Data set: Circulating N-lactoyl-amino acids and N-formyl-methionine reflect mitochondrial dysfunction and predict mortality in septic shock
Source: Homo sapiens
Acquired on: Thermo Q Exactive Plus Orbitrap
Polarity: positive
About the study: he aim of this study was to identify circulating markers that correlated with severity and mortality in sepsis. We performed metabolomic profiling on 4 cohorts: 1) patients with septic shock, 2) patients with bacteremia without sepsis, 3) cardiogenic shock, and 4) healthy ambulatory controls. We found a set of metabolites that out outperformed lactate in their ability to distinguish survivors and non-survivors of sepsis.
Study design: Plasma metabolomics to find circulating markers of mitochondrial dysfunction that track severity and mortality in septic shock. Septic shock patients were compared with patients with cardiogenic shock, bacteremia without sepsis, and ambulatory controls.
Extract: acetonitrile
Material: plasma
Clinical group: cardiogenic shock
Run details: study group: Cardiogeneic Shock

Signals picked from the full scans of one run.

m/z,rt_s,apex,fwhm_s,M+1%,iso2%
395.117,382,8.7e4,11,-,-
112.087,382,7.7e4,20,-,-
184.920,382,7.2e4,10,-,-
179.056,382,7.1e4,6,-,-
138.066,382,4.7e4,21,-,-
161.129,382,4.7e4,20,-,-
389.048,382,4.2e4,5,-,-
274.910,384,7.8e5,11,-,-
162.113,384,5.2e5,22,-,-
340.882,384,3.1e5,11,-,-
402.882,384,1.6e5,13,-,-
263.124,384,1.4e5,7,-,-
135.096,384,7.8e4,18,-,-
570.847,384,6.2e4,7,-,-
632.847,384,4.7e4,7,-,-
81.045,385,8.7e4,22,-,-
464.883,385,6.3e4,7,-,-
424.864,386,1.1e5,7,-,-
285.120,386,8.4e4,6,-,-
279.044,386,7.0e4,7,-,-
552.810,386,4.8e4,7,-,-
171.169,387,7.8e5,23,-,-
257.074,387,7.1e5,6,8,-
360.150,387,3.1e5,6,13,-
279.057,387,3.0e5,6,-,-
349.111,387,2.5e5,5,-,-
257.062,387,2.2e5,6,12,-
371.187,387,2.2e5,10,-,-
245.113,387,1.9e5,5,-,-
156.070,387,1.6e5,20,-,-
301.038,387,1.6e5,6,-,-
132.077,387,1.3e5,20,-,-
399.128,387,1.3e5,7,-,-
156.082,387,1.3e5,15,-,-
337.153,387,1.2e5,11,-,-
288.004,387,9.1e4,10,-,-
119.090,387,8.5e4,18,-,-
145.134,387,8.3e4,9,-,-
323.020,387,7.7e4,6,-,-
153.159,387,7.4e4,20,-,-
329.031,387,7.3e4,6,-,-
99.067,387,6.8e4,18,-,-
73.076,387,6.6e4,18,-,-
213.123,387,6.1e4,7,-,-
191.066,387,6.0e4,6,-,-
134.118,387,5.8e4,20,-,-
291.012,387,5.7e4,11,-,-
156.086,387,5.4e4,18,-,-
462.878,387,5.0e4,7,-,-
486.839,387,4.8e4,7,-,-
265.116,387,4.8e4,17,-,-
309.986,387,4.7e4,6,-,-
374.195,387,4.6e4,5,-,-
290.884,387,4.4e4,9,-,-
111.055,388,1.8e5,31,-,-
250.892,388,7.8e4,12,-,-
87.055,388,4.5e4,18,-,-
346.020,390,3.6e5,9,10,-
145.097,390,1.3e5,7,-,-
368.002,390,1.2e5,6,-,-
389.984,390,4.8e4,5,-,-
365.203,391,1.7e5,6,-,-
409.164,391,1.1e5,9,-,-
342.016,391,5.1e4,5,-,-
298.053,392,8.8e5,7,8,8
189.087,392,3.0e5,6,-,-
320.035,392,1.9e5,7,-,-
108.056,392,1.5e5,20,-,-
265.176,392,7.9e4,9,-,-
100.076,392,7.8e4,20,-,-
136.062,392,6.6e4,17,-,-
123.055,392,5.7e4,20,-,-
120.011,392,4.8e4,10,-,-
101.035,392,4.8e4,16,-,-
199.181,392,4.1e4,16,-,-
84.045,393,7.5e5,14,-,-
382.837,393,7.0e5,5,-,-
284.870,393,6.8e5,6,-,-
191.103,393,5.6e5,16,8,-
160.060,393,4.3e5,5,-,-
306.852,393,4.2e5,6,-,-
183.965,393,3.7e5,5,-,-
137.983,393,3.4e5,5,-,-
404.819,393,3.4e5,5,-,-
102.055,393,2.8e5,14,-,-
502.787,393,2.6e5,5,-,-
132.066,393,2.2e5,5,-,-
114.066,393,2.1e5,36,-,-
435.017,393,2.0e5,5,-,-
144.982,393,2.0e5,15,-,-
524.769,393,1.8e5,5,-,-
426.801,393,1.8e5,5,-,-
240.906,393,1.7e5,5,-,-
144.934,393,1.7e5,5,-,-
264.884,393,1.6e5,5,-,-
456.999,393,1.6e5,5,-,-
309.129,393,1.3e5,5,24,-
180.894,393,1.3e5,8,-,-
448.783,393,1.3e5,6,-,-
166.916,393,1.3e5,7,-,-
286.103,393,1.2e5,7,-,-
217.082,393,1.2e5,5,-,-
205.118,393,1.2e5,21,-,-
278.862,393,1.1e5,5,-,-
158.913,393,1.1e5,5,-,-
256.300,393,1.1e5,22,-,-
546.750,393,9.9e4,5,-,-
413.035,393,9.8e4,5,-,-
337.143,393,9.6e4,5,-,-
292.103,393,9.3e4,5,-,-
90.055,393,9.3e4,21,-,-
171.076,393,8.6e4,21,-,-
274.092,393,7.7e4,5,-,-
478.980,393,7.3e4,6,-,-
568.732,393,7.0e4,5,-,-
89.035,393,6.7e4,10,-,-
231.098,393,6.3e4,5,-,-
454.156,393,6.3e4,5,-,-
214.032,393,5.9e4,7,-,-
192.050,393,5.5e4,6,-,-
286.866,393,5.5e4,6,-,-
656.201,393,5.3e4,5,-,-
176.067,393,5.0e4,5,-,-
300.844,393,4.9e4,5,-,-
194.103,393,4.9e4,9,-,-
100.039,393,4.8e4,17,-,-
126.066,393,4.7e4,21,-,-
120.056,393,4.6e4,16,-,-
144.065,393,4.5e4,11,-,-
112.051,393,4.5e4,15,-,-
363.224,393,4.5e4,7,-,-
154.061,393,4.5e4,9,-,-
322.826,393,4.4e4,6,-,-
148.074,393,4.4e4,7,-,-
78.046,393,4.4e4,15,-,-
143.118,395,6.7e5,9,7,-
204.913,395,4.8e5,9,-,-
246.924,395,3.1e5,9,-,-
346.844,395,1.5e5,6,-,-
388.855,395,1.0e5,8,-,-
227.114,395,9.7e4,5,-,-
412.816,395,8.4e4,8,-,-
115.050,395,5.7e4,20,-,-
428.847,395,5.1e4,8,-,-
407.214,395,4.3e4,6,-,-
122.081,396,8.9e5,17,4,26
75.055,396,3.6e5,18,-,-
270.885,396,2.2e5,9,-,-
286.916,396,1.7e5,9,-,-
310.877,396,1.5e5,9,-,-
352.888,396,1.1e5,9,-,-
328.927,396,8.0e4,9,-,-
89.071,396,4.7e4,17,-,-
168.946,397,5.2e5,5,-,-
100.112,397,1.6e5,21,-,-
125.071,397,1.5e5,21,-,-
180.087,397,1.2e5,22,-,-
376.849,397,8.3e4,9,-,-
392.880,397,4.8e4,8,-,-
368.919,397,4.3e4,8,-,-
241.130,398,1.2e5,6,-,-
351.159,400,5.2e5,5,-,-
157.061,400,2.0e5,40,-,-
72.081,400,7.0e4,23,-,-
349.017,401,7.8e5,21,-,-
351.013,401,2.8e5,23,-,-
124.037,401,2.7e5,8,-,-
127.050,401,2.0e5,16,-,-
158.092,401,2.0e5,10,-,-
143.082,402,6.7e5,7,-,-
146.044,402,5.8e5,6,-,-
75.947,402,5.1e5,8,-,-
78.768,402,4.4e5,10,-,-
77.800,402,3.9e5,5,-,-
80.049,402,3.6e5,8,-,-
101.071,402,3.2e5,20,-,-
975.154,402,2.0e5,9,-,-
290.377,402,2.0e5,8,-,-
205.082,402,1.9e5,12,-,-
101.047,402,1.8e5,5,-,-
145.097,402,1.4e5,10,-,-
991.120,403,1.1e6,5,-,-
166.026,403,1.1e6,6,-,-
88.039,403,8.7e5,6,-,-
332.057,403,7.9e5,14,-,-
86.060,403,7.8e5,6,-,-
627.127,403,7.3e5,5,-,-
82.759,403,5.4e5,6,-,-
826.100,403,5.1e5,5,-,-
328.082,403,4.9e5,5,-,-
390.082,403,4.4e5,7,-,-
290.385,403,4.2e5,3,-,-
83.060,403,4.0e5,21,-,-
295.850,403,3.8e5,7,-,-
310.071,403,3.2e5,5,-,-
676.047,403,3.2e5,6,-,-
73.524,403,3.0e5,6,-,-
74.060,403,2.6e5,19,-,-
176.055,403,2.2e5,6,-,-
134.045,403,1.9e5,9,-,-
217.082,403,1.9e5,6,-,-
75.946,403,1.9e5,8,-,-
203.103,403,1.5e5,7,-,-
371.075,404,9.8e5,6,-,-
498.059,404,9.1e5,5,-,-
661.584,404,8.9e5,5,-,-
683.064,404,8.6e5,7,25,-
507.055,404,8.2e5,5,41,-
339.036,404,5.8e5,6,-,-
376.064,404,4.6e5,5,-,-
429.012,404,3.3e5,7,-,-
413.048,404,3.1e5,6,-,-
113.071,404,1.4e5,15,-,-
307.114,405,3.7e5,5,-,-
357.019,405,2.8e5,7,-,-
314.896,405,2.2e5,12,-,-
85.076,405,1.5e5,10,-,-
318.088,406,5.5e5,12,-,-
192.032,406,3.7e5,8,-,-
314.891,406,3.4e5,11,-,-
175.071,406,1.1e5,15,-,-
375.009,408,8.1e5,13,14,-
393.057,408,5.7e5,9,-,-
128.953,408,4.6e5,4,-,-
667.100,408,3.5e5,9,-,-
317.056,408,3.1e5,300,-,-
372.101,408,2.7e5,5,-,-
337.142,408,2.6e5,14,-,-
162.113,408,2.5e5,23,-,-
104.107,408,1.1e5,35,-,-
276.196,408,1.0e5,13,-,-
160.080,408,8.7e4,4,-,-
188.092,408,8.5e4,6,-,-
408.180,408,8.0e4,11,-,-
959.189,408,7.6e4,7,-,-
329.005,408,7.0e4,7,-,-
145.061,408,6.2e4,12,-,-
166.086,408,5.9e4,12,-,-
337.062,409,1.1e6,13,-,-
104.992,409,7.3e5,7,-,-
247.140,409,6.2e5,11,-,-
249.108,409,4.6e5,14,-,-
629.153,409,2.5e5,6,-,-
396.990,409,2.4e5,14,-,-
101.017,409,2.1e5,255,-,-
203.139,409,1.7e5,11,-,-
689.082,409,1.4e5,12,-,-
256.300,409,1.1e5,231,-,-
407.214,409,9.2e4,6,-,-
182.081,409,8.3e4,13,-,-
997.137,409,8.1e4,8,-,-
213.160,409,5.5e4,11,-,-
315.126,410,7.3e4,7,-,-
130.159,410,5.7e4,279,-,-
337.050,411,1.3e5,13,-,-
87.046,411,5.7e4,111,-,-
473.149,412,3.4e5,5,-,-
329.201,412,2.8e5,6,-,-
198.037,412,1.7e5,11,-,-
403.084,412,1.6e5,6,-,-
451.167,412,1.5e5,5,-,-
451.204,412,1.3e5,7,-,-
370.999,412,1.3e5,16,-,-
205.118,412,1.3e5,40,-,-
72.081,412,9.3e4,51,-,-
351.188,412,9.2e4,5,-,-
161.038,412,6.4e4,7,-,-
71.060,412,5.8e4,7,-,-
425.066,412,5.2e4,6,-,-
154.061,412,5.0e4,103,-,-
698.029,412,4.4e4,7,-,-
347.018,414,4.0e5,13,9,-
257.074,414,3.5e5,14,9,-
124.087,414,1.9e5,111,-,-
211.069,414,1.6e5,8,-,-
337.196,414,1.3e5,6,-,-
436.983,414,7.7e4,12,-,-
194.103,414,5.2e4,91,-,-
359.031,414,4.3e4,28,-,-
177.087,415,8.9e5,19,8,-
84.045,415,5.0e5,43,-,-
114.092,415,5.0e5,104,-,-
346.020,415,3.6e5,16,-,-
74.097,415,3.1e5,110,-,-
118.123,415,2.7e5,101,-,-
381.026,415,2.4e5,37,8,-
176.103,415,1.9e5,16,-,-
359.125,415,1.8e5,73,17,-
85.040,415,1.8e5,452,-,-
711.063,415,1.3e5,11,-,-
318.129,415,1.2e5,13,-,-
320.035,415,1.0e5,7,-,-
171.076,415,9.4e4,16,-,-
263.056,415,9.2e4,29,-,-
227.064,415,8.7e4,10,-,-
403.008,415,8.7e4,37,-,-
390.982,415,8.2e4,20,-,-
478.993,415,8.1e4,24,-,-
243.134,415,7.7e4,12,-,-
261.077,415,6.7e4,26,-,-
262.081,415,6.5e4,11,-,-
241.070,415,6.3e4,16,-,-
377.146,415,6.0e4,12,-,-
368.002,415,5.4e4,78,-,-
197.053,415,5.1e4,10,-,-
205.068,415,5.1e4,65,-,-
733.045,415,5.1e4,13,-,-
135.096,415,5.0e4,36,-,-
174.087,415,4.6e4,21,-,-
192.106,415,4.2e4,13,-,-
755.027,415,4.2e4,15,-,-
129.102,416,9.9e5,9,7,-
343.192,416,8.7e5,6,10,-
88.076,416,4.8e5,77,-,-
359.044,416,4.5e5,39,13,-
301.170,416,3.4e5,7,-,-
522.203,416,1.5e5,7,-,-
430.162,416,1.2e5,67,-,-
281.049,416,1.2e5,63,-,-
457.011,416,1.1e5,13,-,-
132.077,416,8.9e4,29,-,-
304.040,416,7.3e4,7,-,-
386.124,416,7.1e4,71,-,-
199.069,416,7.0e4,15,-,-
289.072,416,7.0e4,72,-,-
342.189,416,6.4e4,5,-,-
263.038,416,6.1e4,19,-,-
330.098,416,6.1e4,31,-,-
302.020,416,6.1e4,11,-,-
501.199,416,6.1e4,36,-,-
288.088,416,5.8e4,72,-,-
365.105,416,5.6e4,7,-,-
336.009,416,5.6e4,6,-,-
204.098,416,4.9e4,16,-,-
412.964,416,4.6e4,55,-,-
393.119,416,4.4e4,15,-,-
331.147,417,9.4e5,6,11,-
347.122,417,3.0e5,7,-,-
527.158,417,2.8e5,7,-,-
543.132,417,1.2e5,6,-,-
317.132,417,8.4e4,7,-,-
198.085,417,6.2e4,23,-,-
353.141,417,6.0e4,9,-,-
151.048,417,4.8e4,22,-,-
211.105,417,4.8e4,5,-,-
82.053,417,4.3e4,33,-,-
169.058,418,3.7e5,32,7,-
185.032,418,1.2e5,29,-,-
218.150,418,4.5e4,6,-,-
157.074,420,8.6e4,37,-,-
156.070,420,6.5e4,23,-,-
239.139,420,6.4e4,6,-,-
108.056,420,4.3e4,172,-,-
203.053,421,9.4e4,65,-,-
251.160,421,5.2e4,5,-,-
291.155,422,3.3e5,11,12,-
297.175,422,7.3e4,6,-,-
315.186,424,5.9e5,6,7,-
84.081,424,8.2e4,9,-,-
263.013,425,6.4e5,25,6,9
278.987,425,2.9e5,15,-,-
284.995,425,2.2e5,31,-,-
346.970,425,4.6e4,23,-,-
194.033,426,8.5e4,33,-,-
306.977,427,1.3e5,25,-,-
178.059,429,3.7e5,39,7,-
133.584,429,4.4e4,8,-,-
724.723,430,4.5e5,14,79,-
233.150,430,2.4e5,6,-,-
226.116,430,2.3e5,10,9,-
266.161,430,2.0e5,8,12,-
225.124,430,2.0e5,8,-,-
446.136,430,4.3e4,65,-,-
736.714,430,4.2e4,17,-,-
93.065,431,2.6e5,42,-,-
120.066,431,2.3e5,18,-,-
109.060,431,2.2e5,17,-,-
114.066,431,2.2e5,88,-,-
234.918,431,1.9e5,71,-,-
204.134,431,1.6e5,10,-,-
90.055,431,1.4e5,50,-,-
119.090,431,9.3e4,467,-,-
242.090,431,8.9e4,12,-,-
133.061,431,7.7e4,23,-,-
106.050,431,6.9e4,18,-,-
78.046,431,6.2e4,18,-,-
76.039,431,4.4e4,22,-,-
196.010,433,2.1e5,13,-,-
193.010,433,7.6e4,13,-,-
375.099,433,6.9e4,66,-,-
302.135,433,5.7e4,16,-,-
254.976,434,4.7e4,61,-,-
168.946,435,2.2e5,71,-,-
251.160,435,6.3e4,8,-,-
530.788,439,3.3e5,13,60,-
164.921,439,1.2e5,71,-,-
274.910,439,7.1e4,62,-,-
541.779,439,7.0e4,16,73,-
184.074,440,3.6e5,20,6,-
132.077,440,5.7e4,13,-,-
